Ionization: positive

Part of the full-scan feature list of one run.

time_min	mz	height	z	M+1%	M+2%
4.08	640.974	3.1e4	-	-	-
4.08	529.988	3.0e4	-	-	-
4.08	522.649	2.7e4	-	-	-
4.08	531.838	2.6e4	2	85	-
4.08	777.728	2.6e4	2	125	-
4.08	642.976	2.5e4	-	-	-
4.08	525.151	2.5e4	-	-	-
4.08	526.487	2.5e4	-	-	-
4.08	641.373	2.4e4	-	-	-
4.08	787.464	2.4e4	-	-	-
4.08	758.462	2.2e4	-	-	-
4.08	785.224	2.2e4	-	-	-
4.08	543.338	6.4e4	3	111	-
4.08	532.830	5.7e4	3	50	-
4.08	805.994	5.7e4	-	-	-
4.08	648.601	5.6e4	-	-	-
4.08	644.394	5.5e4	-	-	-
4.08	532.004	5.4e4	-	-	-
4.08	536.007	5.4e4	-	-	-
4.08	532.996	4.7e4	2	43	-
4.08	539.174	4.5e4	3	147	-
4.08	633.387	4.5e4	-	-	-
4.08	795.731	4.5e4	-	-	-
4.08	624.585	4.2e4	-	-	-
4.08	633.589	4.2e4	-	-	-
4.08	624.780	3.8e4	-	-	-
4.08	537.157	3.7e4	3	62	-
4.08	806.733	3.6e4	-	-	-
4.08	536.831	3.4e4	2	90	-
4.08	527.990	3.0e4	-	-	-
4.08	644.998	2.9e4	-	-	-
4.08	660.396	2.9e4	-	-	-
4.08	798.472	2.3e4	-	-	-
4.08	652.981	2.3e4	-	-	-
4.08	553.340	2.1e4	-	-	-
4.09	644.797	6.1e4	1	58	-
4.09	539.344	5.6e4	3	72	-
4.09	636.994	5.0e4	-	-	-
4.09	540.335	4.9e4	-	-	-
4.09	542.675	4.6e4	-	-	-
4.09	642.393	4.6e4	-	-	-
4.09	649.978	3.2e4	-	-	-
4.09	540.501	3.2e4	-	-	-
4.09	651.394	3.2e4	-	-	-
4.09	660.199	3.0e4	-	-	-
4.09	660.586	2.6e4	-	-	-
4.09	800.250	2.5e4	-	-	-
4.09	649.775	2.4e4	-	-	-
4.09	650.177	2.1e4	-	-	-
4.09	653.599	6.1e4	-	-	-
4.09	645.599	6.0e4	-	-	-
4.09	657.407	5.8e4	-	-	-
4.09	544.663	5.3e4	-	-	-
4.09	653.200	5.1e4	-	-	-
4.09	666.214	4.7e4	-	-	-
4.09	541.002	4.6e4	-	-	-
4.09	547.020	4.5e4	-	-	-
4.09	548.167	4.4e4	1	52	-
4.09	552.169	4.2e4	-	-	-
4.09	642.192	4.2e4	-	-	-
4.09	547.170	3.6e4	-	-	-
4.09	554.351	3.6e4	-	-	-
4.09	551.671	3.5e4	-	-	-
4.09	538.329	3.4e4	-	-	-
4.09	545.669	3.3e4	-	-	-
4.09	817.743	3.2e4	-	-	-
4.09	658.783	3.2e4	-	-	-
4.09	535.332	3.1e4	-	-	-
4.09	811.002	3.0e4	2	113	-
4.09	547.841	3.0e4	-	-	-
4.09	658.582	3.0e4	-	-	-
4.09	538.164	2.9e4	-	-	-
4.09	544.830	2.7e4	-	-	-
4.09	806.484	2.4e4	-	-	-
4.09	660.786	2.3e4	-	-	-
4.09	811.254	2.2e4	-	-	-
4.09	658.982	2.0e4	-	-	-
4.09	820.486	2.0e4	-	-	-
4.10	661.616	6.5e4	-	-	-
4.10	662.206	6.2e4	1	65	-
4.10	671.010	5.7e4	-	-	-
4.10	662.406	5.1e4	-	-	-
4.10	654.603	4.6e4	-	-	-
4.10	560.676	4.3e4	-	-	-
4.10	548.338	3.9e4	-	-	-
4.10	553.172	3.9e4	2	64	-
4.10	243.149	3.3e4	-	-	-
4.10	568.015	3.1e4	-	-	-
4.10	556.024	2.8e4	-	-	-
4.10	545.502	2.3e4	-	-	-
4.10	658.383	2.2e4	-	-	-
4.10	838.265	6.1e4	2	124	-
4.10	669.818	5.6e4	-	-	-
4.10	675.016	5.1e4	-	-	-
4.10	671.213	4.4e4	-	-	-
4.10	558.844	4.2e4	3	140	-
4.10	568.178	3.7e4	-	-	-
4.10	670.811	3.4e4	-	-	-
4.10	660.003	3.2e4	-	-	-
4.10	676.393	3.2e4	-	-	-
4.10	582.854	3.1e4	-	-	-
4.10	559.670	3.1e4	-	-	-
4.10	667.588	3.1e4	-	-	-
4.10	553.847	2.9e4	-	-	-
4.10	667.387	2.7e4	-	-	-
4.11	568.532	6.3e4	3	138	-
4.11	849.271	5.4e4	2	127	-
4.11	680.019	5.1e4	-	-	-
4.11	678.624	4.7e4	-	-	-
4.11	563.013	4.6e4	-	-	-
4.11	683.824	4.3e4	-	-	-
4.11	560.179	4.0e4	3	74	-
4.11	663.408	3.8e4	-	-	-
4.11	659.801	3.6e4	-	-	-
4.11	679.616	3.1e4	-	-	-
4.11	555.848	3.1e4	-	-	-
4.11	563.671	3.0e4	-	-	-
4.11	566.845	3.0e4	-	-	-
4.11	833.012	2.8e4	-	-	-
4.11	287.177	1.7e4	-	-	-
4.12	573.520	6.4e4	2	81	-
4.12	679.225	5.3e4	-	-	-
4.12	567.684	5.1e4	-	-	-
4.12	575.185	5.1e4	2	73	-
4.12	679.420	5.0e4	-	-	-
4.12	560.343	4.9e4	-	-	-
4.12	688.618	4.7e4	1	61	-
4.12	569.850	4.0e4	3	115	-
4.12	692.627	3.8e4	-	-	-
4.12	688.823	3.7e4	-	-	-
4.12	672.214	3.5e4	-	-	-
4.12	672.013	3.4e4	-	-	-
4.12	668.610	3.1e4	-	-	-
4.12	571.179	2.8e4	-	-	-
4.12	855.522	2.7e4	-	-	-
4.12	577.687	5.8e4	2	39	-
4.12	687.427	5.7e4	-	-	-
4.12	570.350	5.3e4	3	76	-
4.12	701.434	4.9e4	-	-	-
4.12	688.032	4.7e4	-	-	-
4.12	697.427	4.4e4	-	-	-
4.12	575.863	4.3e4	2	108	-
4.12	688.424	4.3e4	-	-	-
4.12	696.230	3.7e4	-	-	-
4.12	689.823	3.5e4	-	-	-
4.12	697.627	3.5e4	-	-	-
4.12	577.859	3.4e4	-	-	-
4.12	177.112	3.3e4	-	-	-
4.12	567.518	3.3e4	3	61	-
4.12	575.019	3.3e4	-	-	-
4.12	589.860	2.8e4	3	140	-
4.12	677.413	2.7e4	-	-	-
4.13	705.441	6.4e4	-	-	-
4.13	583.197	6.4e4	2	114	-
4.13	705.241	6.3e4	-	-	-
4.13	584.025	6.3e4	3	110	-
4.13	709.246	6.2e4	-	-	-
4.13	870.039	5.9e4	1	58	62
4.13	579.366	5.8e4	-	-	-
4.13	581.184	5.2e4	3	56	-
4.13	696.836	4.7e4	-	-	-
4.13	221.138	4.6e4	-	-	-
4.13	588.523	3.8e4	-	-	-
4.13	705.036	3.8e4	-	-	-
4.13	582.189	3.7e4	-	-	-
4.13	883.039	3.1e4	-	-	-
4.13	585.686	3.0e4	-	-	-
4.13	681.019	2.9e4	-	-	-
4.13	694.004	2.6e4	-	-	-
4.13	309.190	2.4e4	-	-	-
4.13	494.302	2.0e4	-	-	-
4.13	696.635	6.0e4	-	-	-
4.13	882.537	5.9e4	-	-	-
4.13	596.197	5.7e4	-	-	-
4.13	881.046	5.3e4	2	162	-
4.13	597.196	5.1e4	2	69	-
4.13	705.642	4.5e4	-	-	-
4.13	589.696	4.4e4	3	90	-
4.13	590.535	4.4e4	-	-	-
4.13	582.357	4.1e4	3	114	-
4.13	723.447	4.0e4	-	-	-
4.13	893.297	4.0e4	2	112	-
4.13	591.866	3.8e4	3	99	-
4.13	710.240	3.1e4	-	-	-
4.13	698.632	2.8e4	-	-	-
4.13	715.036	2.8e4	-	-	-
4.13	199.125	2.5e4	-	-	-
4.13	706.434	2.5e4	-	-	-
4.14	718.054	5.9e4	-	-	-
4.14	714.046	5.7e4	-	-	-
4.14	604.701	5.5e4	-	-	-
4.14	893.543	5.5e4	-	-	-
4.14	714.245	5.0e4	-	-	-
4.14	714.445	4.9e4	-	-	-
4.14	597.875	4.6e4	2	114	-
4.14	892.050	4.4e4	1	60	-
4.14	592.365	4.3e4	3	94	-
4.14	598.553	4.2e4	-	-	-
4.14	612.203	4.1e4	-	-	-
4.14	265.166	4.0e4	-	-	-
4.14	243.152	4.0e4	-	-	-
4.14	597.033	3.2e4	3	112	-
4.14	133.084	2.9e4	-	-	-
4.14	516.317	2.4e4	-	-	-
4.14	899.546	2.1e4	-	-	-
4.14	726.856	5.2e4	1	62	-
4.14	904.552	5.2e4	2	57	-
4.14	722.851	4.9e4	-	-	-
4.14	723.052	3.9e4	-	-	-
4.14	612.550	3.8e4	-	-	-
4.14	903.060	3.8e4	1	71	78
4.14	604.200	3.8e4	3	76	-
4.14	612.039	3.4e4	-	-	-
4.14	619.379	3.3e4	3	103	-
4.14	904.304	3.3e4	2	148	-
4.14	610.855	3.1e4	-	-	-
4.14	626.881	2.8e4	-	-	-
4.14	522.180	1.8e4	-	-	-
4.15	734.861	6.3e4	-	-	-
4.15	606.040	6.1e4	3	115	-
4.15	610.703	5.5e4	-	-	-
4.15	737.247	4.6e4	-	-	-
4.15	915.556	4.6e4	2	58	-
4.15	735.664	4.2e4	-	-	-
4.15	619.208	4.2e4	2	83	-
4.15	914.067	3.7e4	-	-	-
4.15	731.653	3.4e4	-	-	-
4.15	732.056	3.0e4	-	-	-
4.15	603.694	2.8e4	-	-	-
4.15	537.335	2.7e4	-	-	-
4.15	744.660	6.1e4	1	47	-
4.15	620.882	5.8e4	3	90	-
4.15	621.050	5.7e4	-	-	-
4.15	745.261	5.5e4	-	-	-
4.15	743.666	5.4e4	-	-	-
4.15	617.547	5.3e4	-	-	-
4.15	613.377	4.8e4	3	175	-
4.15	621.712	4.6e4	-	-	-
4.15	618.210	4.6e4	-	-	-
4.15	626.714	4.3e4	2	100	-
4.15	926.565	4.3e4	2	69	-
4.15	740.461	4.1e4	-	-	-
4.15	744.468	4.0e4	-	-	-
4.15	620.567	3.9e4	-	-	-
4.15	925.074	3.7e4	1	72	80
4.15	740.661	3.5e4	-	-	-
4.15	537.191	3.5e4	-	-	-
4.15	614.379	3.4e4	3	144	-
4.15	926.316	2.8e4	2	146	-
4.15	625.711	2.8e4	2	112	-
4.15	530.903	2.7e4	-	-	-
4.15	538.045	2.3e4	-	-	-
4.15	736.652	2.3e4	-	-	-
4.15	534.904	2.1e4	-	-	-
4.15	627.864	2.0e4	-	-	-
4.16	936.581	6.5e4	-	-	-
4.16	753.074	6.4e4	-	-	-
4.16	627.392	5.8e4	3	92	-
4.16	936.330	5.7e4	2	77	-
4.16	753.467	5.7e4	-	-	-
4.16	754.065	4.9e4	-	-	-
4.16	762.869	4.6e4	-	-	-
4.16	937.571	4.0e4	-	-	-
4.16	746.052	3.8e4	-	-	-
4.16	628.053	3.8e4	3	120	-
4.16	619.885	3.6e4	-	-	-
4.16	544.191	3.6e4	-	-	-
4.16	745.461	3.1e4	-	-	-
4.16	749.264	3.0e4	-	-	-
4.16	754.461	3.0e4	-	-	-
4.16	537.901	2.9e4	-	-	-
4.16	550.058	2.9e4	-	-	-
4.16	542.777	2.7e4	-	-	-
4.16	626.550	2.6e4	-	-	-
4.16	534.758	2.6e4	-	-	-
4.16	635.890	2.4e4	-	-	-
4.16	540.907	2.3e4	-	-	-
4.16	537.049	2.3e4	-	-	-
4.16	544.052	2.2e4	-	-	-
4.16	937.081	2.2e4	-	-	-
4.16	538.611	2.1e4	-	-	-
4.16	629.713	2.0e4	-	-	-
4.16	762.670	6.3e4	-	-	-
4.16	761.880	6.2e4	-	-	-
4.16	637.400	5.9e4	-	-	-
4.16	947.589	5.8e4	-	-	-
4.16	549.918	5.6e4	-	-	-
4.16	635.392	5.5e4	3	104	-
4.16	752.470	5.3e4	-	-	-
4.16	947.339	5.1e4	2	81	-
4.16	639.561	5.1e4	-	-	-
4.16	632.718	4.6e4	-	-	-
4.16	543.483	4.4e4	-	-	-
4.16	543.625	4.1e4	-	-	-
4.16	761.276	4.0e4	-	-	-
4.16	635.077	4.0e4	-	-	-
4.16	553.776	3.9e4	-	-	-
4.16	550.486	3.9e4	-	-	-
4.16	550.624	3.8e4	-	-	-
4.16	639.724	3.6e4	2	92	-
4.16	753.273	3.6e4	-	-	-
4.16	948.575	3.5e4	-	-	-
4.16	633.720	3.3e4	2	105	-
4.16	642.401	3.3e4	-	-	-
4.16	762.080	3.1e4	-	-	-
4.16	549.070	3.1e4	-	-	-
4.16	544.339	2.9e4	-	-	-
4.16	550.338	2.9e4	-	-	-
4.16	763.662	2.8e4	-	-	-
4.16	543.770	2.8e4	-	-	-
4.16	636.725	2.8e4	-	-	-
4.16	542.921	2.8e4	-	-	-
4.16	547.484	2.7e4	-	-	-
4.16	550.772	2.7e4	-	-	-
4.16	947.088	2.7e4	1	80	-
4.16	958.090	2.7e4	2	186	-
4.16	555.643	2.7e4	-	-	-
4.16	546.779	2.6e4	-	-	-
4.16	621.883	2.5e4	-	-	-
4.16	758.471	2.5e4	-	-	-
4.16	544.759	2.2e4	-	-	-
4.17	771.273	6.2e4	1	46	-
4.17	556.062	6.0e4	-	-	-
4.17	771.476	5.3e4	1	49	-
4.17	762.270	5.1e4	-	-	-
4.17	770.687	4.9e4	-	-	-
4.17	958.345	4.9e4	2	82	-
4.17	635.556	4.7e4	-	-	-
4.17	556.348	4.0e4	-	-	-
4.17	642.725	3.9e4	3	87	-
4.17	549.629	3.7e4	-	-	-
4.17	770.083	3.7e4	-	-	-
4.17	771.675	3.7e4	-	-	-
4.17	555.500	3.2e4	-	-	-
4.17	641.226	3.1e4	-	-	-
4.17	770.883	3.1e4	-	-	-
4.17	560.064	3.1e4	-	-	-
4.17	552.924	2.9e4	-	-	-
4.17	560.774	2.6e4	-	-	-
4.17	562.081	2.2e4	-	-	-
4.17	548.922	2.1e4	-	-	-
4.17	653.901	6.3e4	3	72	-
4.17	562.497	5.7e4	-	-	-
4.17	780.281	5.4e4	-	-	-
4.17	556.207	5.3e4	-	-	-
4.17	650.233	4.9e4	-	-	-
4.17	562.641	4.8e4	-	-	-
4.17	969.605	4.8e4	-	-	-
4.17	780.081	4.7e4	-	-	-
4.17	779.490	4.6e4	-	-	-
4.17	645.404	4.5e4	-	-	-
4.17	969.351	4.5e4	2	73	-
4.17	555.919	4.4e4	-	-	-
4.17	561.644	4.4e4	-	-	-
4.17	649.582	4.3e4	-	-	-
4.17	649.406	4.1e4	3	110	-
4.17	563.205	4.1e4	-	-	-
4.17	771.076	4.0e4	-	-	-
4.17	562.208	3.9e4	-	-	-
4.17	780.479	3.8e4	-	-	-
4.17	553.628	3.8e4	-	-	-
4.17	556.912	3.8e4	-	-	-
4.17	788.294	3.7e4	-	-	-
4.17	562.917	3.6e4	1	56	-
4.17	561.934	3.5e4	-	-	-
4.17	642.891	3.4e4	3	91	-
4.17	643.729	3.2e4	-	-	-
4.17	648.725	3.2e4	2	100	-
4.17	779.880	3.1e4	-	-	-
4.17	959.586	3.1e4	-	-	-
4.17	569.208	3.0e4	-	-	-
4.17	559.778	3.0e4	-	-	-
4.17	557.058	2.9e4	-	-	-
4.17	778.887	2.9e4	-	-	-
4.17	654.731	2.9e4	-	-	-
4.17	566.205	2.8e4	-	-	-
4.17	650.066	2.8e4	-	-	-
4.17	555.354	2.8e4	-	-	-
4.17	553.913	2.6e4	-	-	-
4.17	571.785	2.6e4	-	-	-
4.17	781.073	2.4e4	-	-	-
4.17	557.625	2.4e4	-	-	-
4.17	560.625	2.1e4	-	-	-
4.18	562.352	6.3e4	-	-	-
4.18	787.891	5.9e4	1	74	-
4.18	796.899	5.2e4	-	-	-
4.18	568.932	5.2e4	-	-	-
4.18	567.934	5.1e4	-	-	-
4.18	661.406	5.0e4	-	-	-
4.18	568.082	4.9e4	-	-	-
4.18	660.089	4.9e4	-	-	-
4.18	656.742	4.9e4	2	53	-
4.18	569.492	4.6e4	-	-	-
4.18	561.789	4.5e4	-	-	-
4.18	563.061	4.4e4	-	-	-
4.18	659.414	4.3e4	-	-	-
4.18	980.607	4.2e4	1	66	-
4.18	568.501	4.2e4	-	-	-
4.18	569.636	3.7e4	-	-	-
4.18	562.778	3.6e4	-	-	-
